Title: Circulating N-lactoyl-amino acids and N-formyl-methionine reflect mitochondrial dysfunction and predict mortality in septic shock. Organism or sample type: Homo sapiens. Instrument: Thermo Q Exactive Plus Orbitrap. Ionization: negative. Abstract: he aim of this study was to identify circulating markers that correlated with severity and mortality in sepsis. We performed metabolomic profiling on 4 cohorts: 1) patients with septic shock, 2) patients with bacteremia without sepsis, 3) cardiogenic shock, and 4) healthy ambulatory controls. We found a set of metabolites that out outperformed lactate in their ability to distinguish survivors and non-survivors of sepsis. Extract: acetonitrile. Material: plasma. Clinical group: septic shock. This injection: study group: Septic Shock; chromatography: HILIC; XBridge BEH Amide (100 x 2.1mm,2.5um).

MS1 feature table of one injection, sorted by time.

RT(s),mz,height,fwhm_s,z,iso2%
235,344.731,5.9e4,9,-,-
236,225.063,5.7e5,6,-,-
236,261.088,5.1e5,6,-,-
236,315.181,3.9e5,7,-,-
236,326.198,3.4e5,7,-,-
236,354.120,3.1e5,6,-,-
236,205.062,2.7e5,5,-,-
236,399.130,2.3e5,7,-,-
236,254.059,2.0e5,6,-,-
236,251.129,2.0e5,9,-,-
236,282.778,9.5e4,12,-,-
236,324.763,9.4e4,9,-,-
236,171.832,5.4e4,11,-,-
237,201.054,9.0e5,7,1,34
237,205.087,5.5e5,13,-,-
237,184.062,3.7e5,6,-,-
237,233.103,3.2e5,10,-,-
237,325.081,3.0e5,7,-,-
237,162.023,2.9e5,20,-,-
237,227.129,2.7e5,12,-,-
237,181.124,2.2e5,6,-,-
237,207.008,1.9e5,5,-,-
237,161.097,1.5e5,15,-,-
237,173.004,1.4e5,10,-,-
237,171.041,1.3e5,5,-,-
237,130.957,1.3e5,9,-,-
237,461.159,1.2e5,5,-,-
237,243.124,1.2e5,11,-,-
237,425.182,9.0e4,5,-,-
237,258.098,8.4e4,6,-,-
237,226.817,7.4e4,10,-,-
237,330.754,7.3e4,9,-,-
237,386.716,7.3e4,9,-,-
237,214.028,7.0e4,7,-,-
237,223.098,6.9e4,9,-,-
237,196.038,6.2e4,5,-,-
237,166.087,5.1e4,6,-,-
237,329.923,4.0e4,5,-,-
238,279.099,1.0e6,6,1,-
238,330.138,3.0e5,6,-,-
238,143.035,2.5e5,6,-,-
238,442.091,2.4e5,7,-,-
238,236.056,1.1e5,6,-,-
238,383.084,8.9e4,6,-,-
238,285.171,4.7e4,6,-,-
240,532.183,6.5e5,5,1,-
240,175.098,6.1e5,6,-,-
240,131.071,6.1e5,6,-,-
240,309.056,2.5e5,6,-,-
240,362.065,2.2e5,6,-,-
240,298.166,1.5e5,10,-,-
240,178.018,1.4e5,6,-,-
240,180.013,1.4e5,6,-,-
240,357.159,1.4e5,9,-,-
240,321.182,1.3e5,7,-,-
240,176.039,1.2e5,6,-,-
240,121.944,6.3e4,10,-,-
240,323.162,5.8e4,5,-,-
240,228.028,5.2e4,5,-,-
240,359.156,4.7e4,6,-,-
240,113.055,4.3e4,7,-,-
241,160.842,8.5e5,5,-,-
241,162.839,7.8e5,5,-,-
241,199.805,6.3e5,12,-,-
241,164.836,2.3e5,14,-,-
241,124.002,2.2e5,18,-,-
241,354.083,2.0e5,11,-,-
241,259.119,1.8e5,5,-,-
241,201.802,1.4e5,18,-,-
241,105.002,1.2e5,5,-,-
241,399.086,8.4e4,5,-,-
241,302.035,7.9e4,5,-,-
241,116.018,7.8e4,5,-,-
241,127.001,7.7e4,12,-,-
241,113.061,3.9e4,6,-,-
242,209.046,5.0e5,7,1,-
242,305.103,2.3e5,5,-,-
242,209.013,1.4e5,5,-,-
242,187.072,1.3e5,6,-,-
242,256.094,6.8e4,11,-,-
242,117.929,4.5e4,5,-,-
243,155.010,1.0e6,6,1,-
243,261.041,2.6e5,8,-,-
243,263.081,1.8e5,8,-,-
243,118.918,1.7e5,16,-,-
243,239.060,1.4e5,7,-,-
243,119.017,1.4e5,25,-,-
243,319.000,1.2e5,5,-,-
243,122.033,9.2e4,5,-,-
243,282.990,6.8e4,6,-,-
243,74.962,4.3e4,5,-,-
245,87.045,9.4e5,8,-,-
245,220.065,9.2e5,6,-,-
245,539.250,8.7e5,6,1,-
245,443.156,7.2e5,8,1,-
245,243.018,3.8e5,6,-,-
245,259.013,1.6e5,12,-,-
245,320.997,5.7e4,5,-,-
246,89.019,9.7e5,5,-,-
246,89.015,9.0e5,8,-,-
246,131.035,7.6e5,7,-,-
246,171.027,7.4e5,13,-,-
246,283.119,6.7e5,7,-,-
246,137.024,3.8e5,6,-,-
246,294.135,3.5e5,5,-,-
246,528.046,2.9e5,5,-,-
246,147.030,2.8e5,11,-,-
246,372.952,2.0e5,6,-,-
246,148.980,1.7e5,9,-,-
246,263.093,1.6e5,6,-,-
246,217.985,1.6e5,5,-,-
246,235.045,1.4e5,12,-,-
247,314.994,7.3e5,6,-,-
247,163.061,7.3e5,8,-,-
247,288.986,6.6e5,12,-,-
247,264.089,5.7e5,7,-,-
247,301.166,5.7e5,6,-,-
247,357.067,5.5e5,8,-,-
247,260.082,4.2e5,6,-,-
247,217.030,4.2e5,7,-,-
247,343.067,3.5e5,6,-,-
247,277.015,3.4e5,6,-,-
247,277.074,3.3e5,7,-,-
247,278.107,3.0e5,6,-,-
247,293.012,3.0e5,3,-,-
247,181.019,2.8e5,6,-,-
247,153.042,2.8e5,6,-,-
247,256.103,2.7e5,6,-,-
247,285.146,2.4e5,5,-,-
247,206.067,2.2e5,9,-,-
247,360.077,2.2e5,7,-,-
247,316.991,2.1e5,6,-,-
247,144.046,2.1e5,12,-,-
247,125.001,1.9e5,8,-,-
247,399.130,1.8e5,6,-,-
247,165.069,1.8e5,8,-,-
247,220.022,1.6e5,7,-,-
247,339.056,1.3e5,6,-,-
247,302.000,1.2e5,7,-,-
247,303.012,7.5e4,7,-,-
247,292.071,7.0e4,27,-,-
248,207.078,1.0e6,7,-,-
248,71.014,9.0e5,8,-,-
248,115.020,8.4e5,9,-,-
248,253.093,6.3e5,6,-,-
248,293.034,5.6e5,6,-,-
248,227.032,4.4e5,7,-,-
248,593.335,4.2e5,7,1,-
248,74.024,4.1e5,8,-,-
248,270.975,4.0e5,12,-,-
248,118.031,3.7e5,8,-,-
248,296.043,3.4e5,6,-,-
248,207.058,3.3e5,7,-,-
248,275.114,2.4e5,5,-,-
248,146.061,2.3e5,9,-,-
248,115.921,1.7e5,6,-,-
248,217.012,1.5e5,7,-,-
248,283.012,1.5e5,9,-,-
248,269.979,1.1e5,9,-,-
248,217.035,1.0e5,6,-,-
249,328.152,6.7e5,6,1,-
249,93.039,5.0e5,7,-,-
249,204.030,4.6e5,8,-,-
249,92.044,4.1e5,8,-,-
249,92.048,3.9e5,7,-,-
249,92.024,3.5e5,6,-,-
249,103.044,3.4e5,7,-,-
249,174.038,3.3e5,13,-,-
249,364.128,2.9e5,5,-,-
249,185.076,2.3e5,8,-,-
249,627.375,2.0e5,6,-,-
249,222.030,1.9e5,7,-,-
249,309.086,1.8e5,7,-,-
249,164.002,1.6e5,9,-,-
249,299.054,1.5e5,5,-,-
250,92.065,8.8e5,6,-,-
250,160.040,5.4e5,8,-,-
250,103.006,4.2e5,5,-,-
250,146.983,3.5e5,12,-,-
250,215.054,2.7e5,5,-,-
250,92.041,2.4e5,9,-,-
250,291.996,2.2e5,12,-,-
250,114.024,1.9e5,12,-,-
250,287.990,1.8e5,12,-,-
250,218.049,1.6e5,5,-,-
250,356.070,1.3e5,8,-,-
250,186.958,1.3e5,7,-,-
252,92.039,5.8e5,8,-,-
252,203.071,5.1e5,9,-,-
252,206.074,3.9e5,7,-,-
252,157.087,2.8e5,8,-,-
252,202.068,2.6e5,7,-,-
252,273.986,1.9e5,12,-,-
252,149.993,1.6e5,12,-,-
253,154.062,8.7e5,7,-,-
253,190.044,7.3e5,4,-,-
253,130.081,2.7e5,6,-,-
253,412.081,1.8e5,6,-,-
253,185.022,1.5e5,13,-,-
253,471.245,1.4e5,5,-,-
